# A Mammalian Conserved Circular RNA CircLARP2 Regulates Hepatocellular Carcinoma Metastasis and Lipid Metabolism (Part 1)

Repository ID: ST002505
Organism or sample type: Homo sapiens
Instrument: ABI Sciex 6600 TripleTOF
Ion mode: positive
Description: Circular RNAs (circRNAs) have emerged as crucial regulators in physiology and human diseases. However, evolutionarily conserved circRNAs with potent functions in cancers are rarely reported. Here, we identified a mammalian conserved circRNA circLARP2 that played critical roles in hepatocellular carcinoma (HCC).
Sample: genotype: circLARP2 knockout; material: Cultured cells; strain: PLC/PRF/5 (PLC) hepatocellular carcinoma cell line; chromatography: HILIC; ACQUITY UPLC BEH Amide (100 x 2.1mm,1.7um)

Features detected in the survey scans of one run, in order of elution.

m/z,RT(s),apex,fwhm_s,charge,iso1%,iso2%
783.642,650,1.8e6,5,-,-,-
908.620,650,9.7e6,5,1,50,-
891.594,650,7.3e6,7,1,51,-
834.596,650,5.9e6,8,1,43,-
1531.178,650,4.7e6,11,-,-,-
1513.135,650,3.7e6,8,-,-,-
1580.198,651,7.5e6,11,-,-,-
585.523,651,4.9e6,8,1,44,-
615.533,651,3.1e6,4,-,-,-
1468.071,651,2.9e6,5,1,120,-
692.554,651,2.1e6,10,-,-,-
1560.193,652,2.0e7,10,1,107,58
546.523,652,1.0e7,6,1,46,-
758.567,652,9.1e6,24,-,-,-
1586.206,652,6.5e6,9,1,96,-
848.614,652,5.8e6,6,1,65,-
816.575,652,3.6e6,14,-,-,-
313.273,652,2.7e6,10,-,-,-
363.288,652,2.3e6,4,-,-,-
706.539,652,2.2e6,12,-,-,-
1478.114,653,1.1e7,6,-,-,-
756.552,653,5.7e6,10,1,64,-
1444.070,653,3.9e6,4,1,99,-
1459.051,653,2.5e6,3,-,-,-
262.252,653,2.2e6,4,-,-,-
717.560,653,1.7e6,4,-,-,-
728.602,653,1.1e7,7,1,57,18
301.826,653,6.5e6,3,-,-,-
1512.126,653,4.2e6,7,-,-,-
564.533,653,3.3e6,5,-,-,-
816.626,653,2.9e6,9,-,-,-
1533.174,653,2.1e6,7,-,-,-
710.591,654,1.7e7,6,1,47,-
740.518,654,7.5e6,7,1,52,-
548.539,654,7.0e6,6,1,44,-
703.573,654,4.1e6,19,-,-,-
817.578,654,3.3e6,9,-,-,-
832.620,654,2.8e6,6,-,-,-
688.526,655,2.5e7,8,1,42,13
809.653,655,2.3e7,8,1,54,-
1492.132,655,1.4e7,6,1,81,31
1479.117,655,8.6e6,6,1,51,-
495.265,655,8.4e6,6,1,28,-
308.294,655,7.5e6,12,1,35,-
759.571,655,5.0e6,26,-,-,-
1571.213,655,2.3e6,7,-,-,-
1406.056,655,2.3e6,3,-,-,-
798.594,655,2.0e7,7,1,61,-
723.510,655,1.8e7,6,1,43,19
1504.129,655,1.7e7,7,1,110,44
736.541,655,1.3e7,7,1,62,-
551.327,655,1.2e7,6,1,37,-
824.611,655,1.2e7,10,-,-,-
1342.926,655,5.3e6,3,1,100,-
1380.982,655,3.3e6,3,-,-,-
680.479,656,2.5e7,6,1,43,-
738.542,656,2.1e7,7,1,53,-
1530.147,656,1.2e7,7,1,106,59
1555.148,656,1.1e7,6,1,57,34
1528.132,656,3.8e6,8,1,85,-
1594.211,656,3.3e6,8,-,-,-
1569.197,656,3.0e6,13,-,-,-
834.636,656,2.8e6,10,-,-,-
756.588,657,2.5e7,7,1,43,-
811.658,657,4.2e6,7,-,-,-
547.507,657,2.8e6,4,-,-,-
1542.145,657,8.1e6,7,1,95,-
825.617,657,6.1e6,11,-,-,-
341.304,657,5.3e6,8,-,-,-
330.278,657,2.8e6,8,-,-,-
1554.145,658,1.1e7,6,-,-,-
1580.171,658,4.7e6,5,-,-,-
731.573,658,2.3e6,5,-,-,-
1536.096,659,2.1e7,5,1,119,69
1562.111,659,4.5e6,4,1,102,-
657.581,659,4.2e6,11,-,-,-
1504.164,660,1.9e7,9,-,-,-
1478.148,660,8.1e6,6,1,70,40
850.629,660,5.5e6,9,1,54,-
716.556,660,4.3e6,18,-,-,-
806.605,660,3.2e6,7,-,-,-
806.567,660,2.9e6,8,-,-,-
1436.141,661,2.2e7,6,1,115,52
862.630,661,2.1e7,8,1,60,22
653.549,661,2.0e7,7,1,66,12
766.533,661,7.3e6,10,1,38,-
1505.168,662,1.5e7,8,1,60,-
1493.171,662,1.4e7,9,-,-,-
714.541,662,8.2e6,10,1,42,-
1565.199,662,6.7e6,10,-,-,-
1466.154,662,4.9e6,6,-,-,-
478.329,662,2.9e6,5,-,-,-
1530.181,662,2.1e7,7,1,106,-
1466.908,662,2.0e7,6,1,72,42
829.676,662,1.1e7,7,1,39,-
740.553,662,7.1e6,10,-,-,-
797.585,662,3.5e6,21,-,-,-
1496.104,662,2.8e6,5,-,-,-
816.627,663,2.7e6,8,-,-,-
836.615,664,2.5e7,7,1,45,-
798.628,664,1.8e7,10,1,23,-
1556.198,665,2.3e7,6,1,102,50
813.664,665,3.2e6,5,-,-,-
217.866,665,2.8e6,30,-,-,-
1566.213,666,1.2e7,5,1,74,-
1532.191,666,8.7e6,16,1,67,-
1440.890,666,6.9e6,8,1,83,42
834.595,666,3.3e6,10,-,-,-
766.570,666,1.9e7,7,1,48,-
1587.209,666,5.7e6,8,-,-,-
1582.211,666,5.7e6,8,1,116,-
282.278,666,5.4e6,5,-,-,-
792.585,666,5.0e6,10,-,-,-
504.344,666,4.0e6,10,-,-,-
301.828,666,4.0e6,16,-,-,-
1597.224,666,3.3e6,4,-,-,-
1544.200,667,2.5e7,7,1,89,-
1538.186,667,1.1e7,7,1,99,-
1564.195,667,6.8e6,11,-,-,-
1264.831,667,2.3e6,4,-,-,-
540.534,668,2.3e7,6,1,37,-
537.535,668,1.6e7,6,1,35,-
522.523,668,8.6e6,5,-,-,-
1574.205,668,6.3e6,7,1,96,72
645.581,668,4.2e6,5,-,-,-
803.662,668,3.2e6,7,-,-,-
1548.196,669,9.5e6,7,1,76,-
1595.215,669,3.3e6,15,-,-,-
832.621,669,3.2e6,8,-,-,-
791.570,669,2.9e6,9,-,-,-
635.539,670,2.4e7,7,1,49,13
848.650,670,2.1e7,9,1,65,12
392.291,670,7.9e6,8,-,-,-
1570.211,670,7.4e6,9,1,83,-
1550.152,670,5.8e6,4,1,110,-
1552.110,670,5.8e6,3,1,123,56
508.281,670,5.1e6,5,-,-,-
798.537,670,4.3e6,6,-,-,-
1577.170,670,3.9e6,4,-,-,-
793.589,670,3.2e6,7,-,-,-
1440.169,671,1.5e7,6,1,80,38
1497.138,671,9.1e6,7,1,68,-
385.273,671,8.2e6,7,-,-,-
802.575,671,8.2e6,6,1,62,-
1584.221,671,3.6e6,15,-,-,-
301.833,671,7.7e6,3,-,-,-
742.569,671,6.8e6,10,-,-,-
706.537,671,3.6e6,13,-,-,-
1546.215,672,2.3e7,11,1,90,49
797.656,672,8.7e6,6,1,45,-
1507.184,672,6.1e6,16,-,-,-
611.539,672,4.2e6,18,-,-,-
1522.157,673,1.5e7,4,1,96,68
585.523,673,7.9e6,7,1,48,-
1499.158,673,3.9e6,13,1,87,-
363.288,673,3.6e6,5,-,-,-
1480.165,673,3.3e6,6,-,-,-
806.566,673,3.1e6,4,-,-,-
756.553,675,9.2e6,7,1,56,-
1472.140,675,7.2e6,4,1,89,42
1559.212,675,6.2e6,15,-,-,-
1508.188,675,3.6e6,16,-,-,-
592.537,675,2.4e6,5,-,-,-
753.561,676,2.0e7,22,-,-,-
594.580,676,5.6e6,6,-,-,-
615.535,676,3.5e6,6,-,-,-
785.623,677,8.3e6,16,-,-,-
1526.168,677,4.4e6,11,-,-,-
822.593,677,3.1e6,9,-,-,-
641.550,677,2.4e6,7,-,-,-
769.590,678,1.8e7,12,-,-,-
784.618,679,1.6e7,22,-,-,-
1525.172,679,5.7e6,12,-,-,-
1522.221,679,4.2e6,6,-,-,-
757.590,679,3.7e6,9,-,-,-
217.867,679,2.5e6,9,-,-,-
664.457,679,2.4e6,25,-,-,-
1542.216,680,1.5e7,7,1,105,-
782.567,680,1.0e7,8,-,-,-
1529.184,680,2.6e6,13,-,-,-
1568.234,681,8.8e6,6,1,84,50
534.524,681,8.3e6,8,1,50,-
714.540,681,7.5e6,6,1,60,-
820.583,681,6.0e6,7,1,53,-
1478.185,681,5.0e6,9,1,88,51
1551.189,681,2.9e6,6,-,-,-
709.513,681,2.9e6,9,-,-,-
756.587,681,4.5e6,9,-,-,-
684.554,681,2.8e6,4,-,-,-
706.538,681,2.8e6,8,-,-,-
804.589,682,1.5e7,8,1,57,-
637.554,682,6.4e6,10,-,-,-
1594.248,682,2.7e6,4,-,-,-
540.534,683,9.5e6,6,1,34,-
819.606,683,3.7e6,8,-,-,-
1567.210,683,2.7e6,6,-,-,-
844.618,683,2.4e6,5,-,-,-
793.590,683,2.3e6,13,-,-,-
766.534,683,2.2e6,6,-,-,-
832.620,683,7.5e6,7,1,49,-
